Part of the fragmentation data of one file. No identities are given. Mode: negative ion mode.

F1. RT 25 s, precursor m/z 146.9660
61.9884  100
146.9661  4

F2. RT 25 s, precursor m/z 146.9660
61.9884  100
85.0295  1
87.0087  2
146.9660  4

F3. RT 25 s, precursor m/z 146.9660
59.0139  2
61.9885  100
87.0088  1
146.9660  5

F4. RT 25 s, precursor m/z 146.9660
59.0140  5
61.9885  100
146.9662  4

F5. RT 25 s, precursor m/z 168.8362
168.8364  100

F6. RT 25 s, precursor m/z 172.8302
172.8309  100

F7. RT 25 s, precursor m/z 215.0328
202.0788  46
215.0328  100

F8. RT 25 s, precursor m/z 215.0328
202.0788  50
215.0327  100

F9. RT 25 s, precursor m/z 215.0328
202.0788  52
215.0328  100

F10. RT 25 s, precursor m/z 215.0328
202.0788  43
215.0327  100

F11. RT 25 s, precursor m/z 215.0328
202.0788  56
215.0326  100

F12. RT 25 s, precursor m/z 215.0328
202.0788  53
215.0327  100

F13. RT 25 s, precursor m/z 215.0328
202.0788  57
215.0327  100

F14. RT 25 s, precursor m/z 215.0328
202.0788  58
215.0329  100

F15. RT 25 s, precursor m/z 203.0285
61.9885  100
118.0511  20
159.0024  8
203.0286  45

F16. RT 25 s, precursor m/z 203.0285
61.9884  100
118.0510  21
159.0023  9
203.0286  45

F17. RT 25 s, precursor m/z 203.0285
61.9884  100
118.0510  21
159.0023  8
203.0287  46

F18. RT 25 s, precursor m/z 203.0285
61.9884  100
118.0510  21
203.0285  46

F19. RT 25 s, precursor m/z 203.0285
61.9884  100
118.0510  21
203.0286  43

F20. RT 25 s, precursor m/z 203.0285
61.9884  100
118.0510  20
203.0284  48

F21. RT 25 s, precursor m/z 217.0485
217.0485  100

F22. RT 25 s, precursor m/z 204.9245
204.9245  100

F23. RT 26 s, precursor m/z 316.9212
61.9884  100
146.9660  68
202.0788  13
203.0828  2

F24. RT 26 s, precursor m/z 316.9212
61.9884  100
146.9659  69
202.0788  13

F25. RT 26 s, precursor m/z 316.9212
61.9884  100
146.9659  66
202.0788  13

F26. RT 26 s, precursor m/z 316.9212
61.9884  100
146.9660  66
202.0788  13

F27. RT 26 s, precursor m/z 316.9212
61.9884  100
146.9660  64
202.0788  14

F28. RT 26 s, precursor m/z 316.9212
61.9885  100
146.9661  62
202.0788  12

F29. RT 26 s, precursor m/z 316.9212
61.9884  100
146.9660  63
202.0788  13

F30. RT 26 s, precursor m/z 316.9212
61.9885  100
146.9661  61
202.0788  11
